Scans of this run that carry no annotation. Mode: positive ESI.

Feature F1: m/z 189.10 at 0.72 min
101.9948:4
124.0261:6
132.0913:5
139.0482:11
142.0000:6
142.9495:34
143.9186:5
144.8743:6
145.9268:17
146.9869:13
153.0372:7
156.8665:79
159.8071:4
160.9980:17
162.0568:9
171.0042:100
172.0723:10
173.9542:4

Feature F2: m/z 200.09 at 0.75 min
97.1344:3
112.0220:2
112.9208:2
115.9789:5
135.9573:3
139.9696:21
143.8841:3
153.8302:9
154.9161:3
155.8811:20
164.0463:2
171.9449:75
181.9871:100
182.9227:36
185.0450:2

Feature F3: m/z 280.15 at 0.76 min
149.1508:4
164.8130:9
165.8768:48
205.8903:14
211.9569:28
220.0815:35
236.9175:2
244.0293:5
247.9490:100
251.1008:3
251.8397:3
261.9826:3
263.0561:34

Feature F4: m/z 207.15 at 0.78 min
71.9447:45
88.9279:36
91.9665:7
101.9742:90
119.0989:10
119.9980:35
132.9093:41
144.9394:33
145.9886:100
151.0166:69
165.0131:35
174.8759:71
178.0458:4
179.0035:10
188.9217:79
189.9442:22
191.9892:7
192.9131:17

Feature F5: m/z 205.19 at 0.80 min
115.9790:100
136.8592:2
166.8971:73
172.8846:19
177.0128:5
186.8890:6
187.8581:2
189.8380:3
190.7912:2

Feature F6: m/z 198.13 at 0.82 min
70.9576:7
84.8887:51
85.9599:4
110.9958:2
112.8411:7
113.9600:23
115.8974:6
124.0825:5
127.0114:3
127.9209:100
130.0435:5
140.1837:7
142.0213:4
153.9889:4
154.9728:26
179.9438:12
180.8664:18

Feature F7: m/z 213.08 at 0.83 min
77.9490:7
126.8853:3
130.9368:2
140.0050:6
143.0508:4
145.0868:4
152.9701:3
157.0167:5
159.8481:2
166.8589:100
169.0541:4
170.0386:3
171.0240:5
176.9440:11
180.8814:5
185.0319:7
194.9875:37
195.9265:10

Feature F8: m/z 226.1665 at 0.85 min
126.9420:7
135.9420:3
137.9844:3
140.1385:3
141.9210:12
143.9475:3
157.9633:8
165.8506:6
169.9390:100
181.9051:9
183.9916:77
190.1086:2
207.8981:25
208.9894:9
211.1544:5

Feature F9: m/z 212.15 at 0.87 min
82.0042:3
125.9982:6
162.9464:6
164.8961:2
165.8870:30
169.1276:4
169.9333:100
180.0524:4
184.1631:5
193.9457:15
194.9266:29

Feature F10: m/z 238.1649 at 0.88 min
71.9937:9
103.0777:7
112.9950:5
120.9917:4
123.0479:4
149.0437:10
170.8681:11
180.0232:6
180.7796:6
181.9855:100
188.8621:5
192.9565:12
195.0020:49
195.8298:4
202.9514:5
206.8888:79
220.9831:24
221.9573:43

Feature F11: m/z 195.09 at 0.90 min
88.9858:48
122.9843:9
123.9589:13
124.9983:9
127.0006:83
132.0061:23
132.9228:100
134.9153:10
136.0014:6
138.0031:90
148.9936:24
150.1061:14
150.9253:57
151.9441:13
152.9464:9
162.9247:50
166.8765:15
176.9298:87

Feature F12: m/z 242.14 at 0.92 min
79.9266:6
87.0247:5
128.9935:17
152.0924:5
155.9872:4
156.8626:5
157.8581:23
172.0389:87
182.8042:32
185.9221:100
195.9371:16
198.0941:5
199.9952:86
206.0031:8
209.9642:5
211.9625:4
224.0526:25
224.8801:12

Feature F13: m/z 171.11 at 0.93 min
57.9596:5
71.9557:23
88.8787:100
111.0242:7
111.9274:4
112.9915:16
125.0222:4
125.9743:3
127.0210:8
128.0516:10
134.8938:4
138.8582:18
140.0176:18
141.0172:8
143.0278:5
152.9006:54
153.8821:37
162.0570:3

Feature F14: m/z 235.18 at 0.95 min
71.8759:7
85.9308:100
116.0137:12
130.0029:8
133.9509:20
151.9635:14
159.9282:9
163.0897:9
165.1640:8
175.8111:54
177.9076:28
179.0851:31
189.0355:14
189.9036:6
191.0643:15
192.0963:8
217.0360:76
217.9129:31

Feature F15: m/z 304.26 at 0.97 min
98.0051:6
116.0169:10
129.9150:41
146.9957:32
222.8710:6
243.7758:17
244.8529:100
248.1828:10
257.9189:19
258.7424:20
259.9448:4
260.9870:12
261.8766:6
267.9963:9
269.0889:5
271.8981:5
286.0072:46
286.8386:54

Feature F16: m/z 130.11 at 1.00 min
58.0455:2
71.0158:5
74.0069:30
84.9717:62
85.9109:7
88.0224:17
112.0248:50
112.9352:100

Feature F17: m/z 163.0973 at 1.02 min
96.8968:26
102.9860:4
119.9539:2
120.9381:10
121.8951:100
122.9929:6
132.9066:7
134.9603:3
146.9176:2
147.9574:6

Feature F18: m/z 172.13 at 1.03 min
113.9926:5
115.0259:2
125.9245:7
126.9382:7
127.9324:14
128.9371:4
143.9993:3
153.9002:28
154.9166:100

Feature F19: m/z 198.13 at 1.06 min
54.0345:2
62.9288:3
67.0547:3
79.9553:12
80.8704:3
98.0216:3
98.8753:4
100.0501:5
111.0922:3
121.9658:6
124.0871:11
125.0944:59
128.0819:5
131.9614:10
139.9765:54
141.8389:2
149.9721:100
176.9288:3

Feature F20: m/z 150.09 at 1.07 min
57.9473:4
70.0078:7
72.0300:11
77.0000:2
87.9749:67
90.8903:100
107.0339:8
108.0554:11
113.9566:3
122.1135:4
131.9679:60
132.9217:36
140.0632:76
141.1231:10

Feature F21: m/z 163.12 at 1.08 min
69.9427:8
83.9935:7
86.9310:35
93.8891:10
94.9829:14
103.8668:15
105.0103:27
105.9609:23
119.8677:13
120.9564:63
122.0401:40
129.8975:10
130.9608:8
132.0256:100
134.0306:25
134.8263:34
135.9610:57
145.9223:19

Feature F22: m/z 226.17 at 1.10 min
141.9193:2
166.8485:4
169.9915:16
179.8312:100
183.9844:11
193.9318:5
207.9558:7
208.9628:4

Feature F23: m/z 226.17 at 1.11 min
121.9657:4
139.9765:57
142.0722:14
149.0713:2
149.9722:100
151.0497:3
170.1036:16
184.1199:4

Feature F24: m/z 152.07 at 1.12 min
69.0166:6
79.9446:10
80.9337:8
83.9261:5
93.8636:22
95.0067:3
106.0430:2
106.9171:19
107.8907:41
108.9526:8
110.0415:12
110.9838:5
120.9523:23
123.0039:7
123.9230:5
133.9074:100
134.9851:9
137.0167:9

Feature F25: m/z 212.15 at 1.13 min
70.9450:9
81.9542:7
113.9687:7
125.8464:11
126.9806:9
139.0024:8
141.0087:8
141.9203:24
150.0051:7
151.9456:6
152.8094:13
165.9915:9
168.9877:11
169.9423:100
179.8915:8
184.0068:11
193.9619:82
194.9595:29

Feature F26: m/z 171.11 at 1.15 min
57.9663:3
83.0123:3
85.9243:21
88.9078:90
99.9146:16
109.0297:5
111.9620:15
113.0201:10
115.0216:5
125.0691:4
125.9495:12
126.9501:14
134.9194:4
138.9254:29
140.1121:3
143.0628:8
152.9659:80
153.9132:100

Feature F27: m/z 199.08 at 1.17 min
71.9584:5
108.8821:40
120.9147:3
126.0418:4
126.9307:5
129.0328:3
134.9298:4
138.9940:23
140.9119:43
150.9688:3
151.9218:5
153.9263:4
154.9257:5
163.0013:6
166.8762:7
171.0922:5
180.9397:100
181.8840:21

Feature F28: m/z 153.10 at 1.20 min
69.9888:3
83.8999:11
93.0701:4
94.8986:4
95.9625:3
104.8879:3
106.9576:4
107.9922:4
108.8817:15
110.0007:3
120.9548:3
122.0383:3
123.0455:4
123.9450:8
124.9525:22
134.9161:100
135.9976:18

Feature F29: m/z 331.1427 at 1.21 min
107.9927:3
109.9096:22
124.8886:5
129.9446:11
137.8720:96
139.9933:6
142.9354:33
155.9279:67
175.8996:32
187.9115:100
191.9763:2
221.9515:8
230.9677:3
267.9079:7
285.9461:13
295.1991:4
313.0701:26
314.0706:4

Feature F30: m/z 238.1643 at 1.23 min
71.9417:10
97.9033:15
123.8622:11
125.9103:48
140.0103:64
143.9473:15
168.9097:11
175.9398:9
177.0478:22
178.9629:14
181.9894:98
191.0596:16
193.0418:10
194.9618:49
207.0990:12
211.0395:17
220.9384:100
221.9049:19

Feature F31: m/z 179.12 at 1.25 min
102.0110:3
102.9660:4
119.9565:4
120.9824:4
121.9226:22
129.8843:11
130.9418:2
131.9329:100
133.9474:5
135.0583:4
136.0103:2
136.9662:2
146.9625:2
147.9746:11
160.9431:17
161.9791:14
163.8832:2

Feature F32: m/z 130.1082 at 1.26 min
56.9759:7
73.9840:16
84.8744:21
87.9446:6
97.9447:5
100.9586:3
102.1227:2
112.0461:100
112.8865:27

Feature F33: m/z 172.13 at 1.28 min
57.9233:6
58.9282:2
69.9941:7
71.8856:100
88.8938:3
95.9612:2
98.0231:10
99.9142:3
111.8828:23
113.0150:3
114.0215:9
115.8865:47
122.9602:11
125.9657:3
127.9882:12
139.9450:8
153.9400:64
154.9288:20

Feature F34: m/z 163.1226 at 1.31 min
97.1018:5
101.0006:9
106.0615:20
107.9856:2
119.1607:2
120.9497:6
121.9401:18
122.9658:26
124.0570:3
132.0510:2
133.0112:3
133.9726:4
134.9459:10
136.0385:4
136.9466:13
146.9637:88
147.8668:100
149.9917:3

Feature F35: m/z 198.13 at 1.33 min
70.8855:3
112.9810:4
113.8896:15
124.0150:3
127.9844:3
138.9071:5
140.0248:3
142.0485:2
151.9204:3
152.9919:4
154.0368:3
165.8956:4
169.8632:5
179.9787:47
180.7888:100

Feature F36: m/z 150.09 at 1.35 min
73.9841:4
80.9649:11
81.9568:4
85.8741:13
87.9182:17
90.8899:6
95.0583:7
107.0775:34
109.0203:8
113.1538:7
119.8714:13
120.9662:7
121.9555:49
122.9557:21
131.9434:21
132.9141:100
134.9832:58
139.9789:21

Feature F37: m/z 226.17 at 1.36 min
124.0021:4
125.9013:5
137.9679:15
141.9197:15
154.9967:6
164.0290:4
165.9919:7
169.9548:100
179.8739:30
181.0496:4
181.8929:6
184.0073:87
189.9932:7
194.9299:4
196.0259:6
197.9949:4
207.8982:78
209.0235:10

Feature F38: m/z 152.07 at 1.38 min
69.9345:14
71.8998:10
94.9672:2
103.9295:100
106.9415:38
107.9721:21
109.0508:4
109.9780:22
110.8415:5
119.8557:4
123.0752:5
124.0780:21
124.9901:10
133.8992:92
134.8591:90
142.9235:5

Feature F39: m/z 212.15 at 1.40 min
124.9402:3
125.8960:5
137.9021:4
138.8760:9
150.0070:3
151.8941:6
154.0389:4
166.0470:6
166.9138:4
168.0362:3
168.9729:4
169.9156:68
175.9334:3
179.0475:5
179.8267:6
183.9557:5
193.9573:100
194.9794:48

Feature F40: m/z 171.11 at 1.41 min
54.9662:2
57.8899:100
71.8861:11
72.8952:3
81.8750:2
95.9028:41
96.9475:3
109.0314:2
111.8476:6
112.9351:21
113.9129:20
118.9455:2
125.9309:5
135.9558:8
138.9041:31
142.9490:5
152.9487:81
153.9275:97

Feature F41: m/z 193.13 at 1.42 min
59.0192:2
102.0280:4
102.9314:9
115.9223:5
116.9276:12
132.0062:3
134.0125:8
134.9561:12
145.9424:2
147.8511:7
148.8956:6
149.9688:2
150.9679:7
157.1145:12
162.0273:4
162.9963:2
174.9998:100
175.9338:5

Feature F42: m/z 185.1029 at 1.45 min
98.9116:100
104.9086:2
120.8553:24
139.9530:3
166.9003:11
167.9134:2

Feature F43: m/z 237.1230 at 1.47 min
71.9652:9
139.9844:8
166.0306:7
167.0440:6
170.9906:7
175.0014:7
177.0610:6
178.8840:9
179.9986:13
181.9754:100
193.1134:7
194.0571:6
194.9703:50
203.0125:6
206.9850:12
210.9905:26
220.9688:66
221.9632:18

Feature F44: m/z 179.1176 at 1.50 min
106.0645:2
115.0540:10
117.0570:61
118.0646:7
120.0806:9
130.0649:100
131.0724:3
132.0806:83
133.0766:2
135.0913:6
136.0215:3
148.0998:2
161.1073:4
179.1181:20

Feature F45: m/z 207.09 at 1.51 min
71.9043:21
101.0288:13
110.0289:10
121.9693:17
136.0422:11
142.9621:16
144.9132:9
147.9963:15
150.9444:11
161.0173:22
161.9342:20
162.9947:14
164.9478:27
176.0459:12
178.9264:25
188.9557:100
189.9830:47
192.0428:9

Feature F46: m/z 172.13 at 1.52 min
71.9317:7
88.9968:6
89.9961:7
96.8781:5
97.9136:17
108.8447:100
111.9544:7
112.8712:3
115.9833:3
125.9067:6
127.8780:23
130.0796:4
136.0073:3
137.0448:3
139.9980:11
144.0127:3
153.9160:74
154.8876:31

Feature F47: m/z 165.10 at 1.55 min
71.0575:7
82.8981:12
97.0280:9
101.0100:16
105.8876:48
108.0491:7
119.8783:16
121.9421:32
122.9417:85
123.9649:19
132.9023:17
134.0002:10
134.8282:10
136.0719:8
136.9738:34
146.1312:7
146.9993:100
147.8769:86

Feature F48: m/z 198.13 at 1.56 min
85.0337:3
113.9208:8
122.9199:4
123.8864:3
126.9351:4
127.8951:3
137.9534:22
138.9344:4
139.9001:5
152.0143:3
153.9774:5
154.9546:3
155.8711:3
161.8710:3
165.9391:7
170.0137:6
179.9213:100
180.8386:60

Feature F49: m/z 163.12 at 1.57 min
70.8825:39
80.9461:3
83.9281:15
88.9917:4
94.0354:6
106.8962:4
117.0735:5
117.8424:4
120.0033:7
130.0090:20
130.9103:20
131.8881:100
134.0221:11
134.9095:22
137.1167:7
143.0841:4
145.0002:39
145.9094:51

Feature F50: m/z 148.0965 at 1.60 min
68.9463:17
81.9496:16
82.8820:8
86.0723:20
88.0521:10
93.9590:9
100.1247:9
108.9438:12
114.0316:7
118.9062:40
121.0080:27
122.0727:87
122.9917:12
126.0332:12
132.0729:77
132.9318:100
134.8308:33
140.1272:61

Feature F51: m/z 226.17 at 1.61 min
95.9895:5
135.9946:6
139.8980:6
141.9037:18
151.9307:80
155.1419:5
156.0274:11
163.9271:12
169.9467:100
179.7937:41
181.0525:7
183.9305:73
190.0621:8
191.0391:5
193.9817:6
198.0104:7
207.9782:90
209.0370:18

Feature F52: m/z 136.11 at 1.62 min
56.9719:5
79.8713:100
87.8620:5
90.9538:8
91.9921:31
95.9536:2
102.1133:4
108.0902:4
118.9465:30
120.9247:12

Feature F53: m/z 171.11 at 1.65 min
57.9818:8
86.0020:9
88.8742:100
96.0009:2
113.0491:2
113.9891:3
126.0551:3
138.9391:18
142.9351:11
152.9290:58
153.9239:40

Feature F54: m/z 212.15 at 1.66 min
113.8633:4
124.0042:4
124.8840:9
125.8940:24
139.9958:4
141.0125:3
150.9435:4
152.0060:6
163.0161:3
165.9372:5
167.0640:3
167.9343:5
168.8709:13
169.9690:67
179.8904:10
183.8626:6
193.9902:100
194.9334:73

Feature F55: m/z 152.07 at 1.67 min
69.8890:100
97.0458:7
105.9859:3
106.9056:9
109.9458:24
110.9430:3
121.0895:11
121.9989:7
124.0162:8
133.9130:51
134.9909:55
136.9445:3

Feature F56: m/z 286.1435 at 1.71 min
124.8711:9
146.9001:7
154.9287:8
165.0326:8
172.9650:15
182.9712:22
184.9487:16
190.9519:6
192.9052:13
200.9893:100
208.9247:15
210.9354:34
227.0941:6
228.9535:42
236.0353:6
239.0699:8
268.0412:82
269.0068:19

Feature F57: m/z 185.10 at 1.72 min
104.9062:3
111.8777:2
119.0255:2
124.0400:7
124.9036:25
126.0422:49
126.9256:3
128.9429:2
139.0405:8
139.9595:10
141.1352:7
148.9541:4
152.8980:23
156.9525:5
166.9323:100
167.9561:31
171.0102:3
176.1161:2

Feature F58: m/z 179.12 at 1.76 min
119.9719:3
121.0578:4
121.9727:7
122.9974:4
129.8810:2
131.8928:22
133.0317:15
133.9928:7
135.0136:2
135.9552:8
136.9045:13
147.0059:5
147.9254:5
150.1414:2
151.0216:4
160.9395:100
161.9259:34
164.0149:3

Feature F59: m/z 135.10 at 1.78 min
72.8789:5
80.9596:11
87.0833:2
117.0564:100
117.9106:24

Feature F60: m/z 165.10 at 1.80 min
94.9036:8
106.0713:3
106.8800:13
107.8486:6
119.9924:5
121.0685:7
121.8657:19
122.9314:89
132.8597:8
136.0887:9
136.9185:44
146.9923:38
147.8975:40
149.0792:12
149.9261:100

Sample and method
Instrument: LTQ Orbitrap XL
Study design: Non-target screening of polar organic contaminants in Swiss wastewater effluent using high resolution MS/MS.
Preparation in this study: LC-HRMS/MS on LTQ Orbitrap XL, positive electrospray ionization mode.
Material: wastewater effluent
Method: positive mode, LTQ Orbitrap XL
Dataset: Characterising Swiss Wastewater with HR-MS/MS 2014
Repository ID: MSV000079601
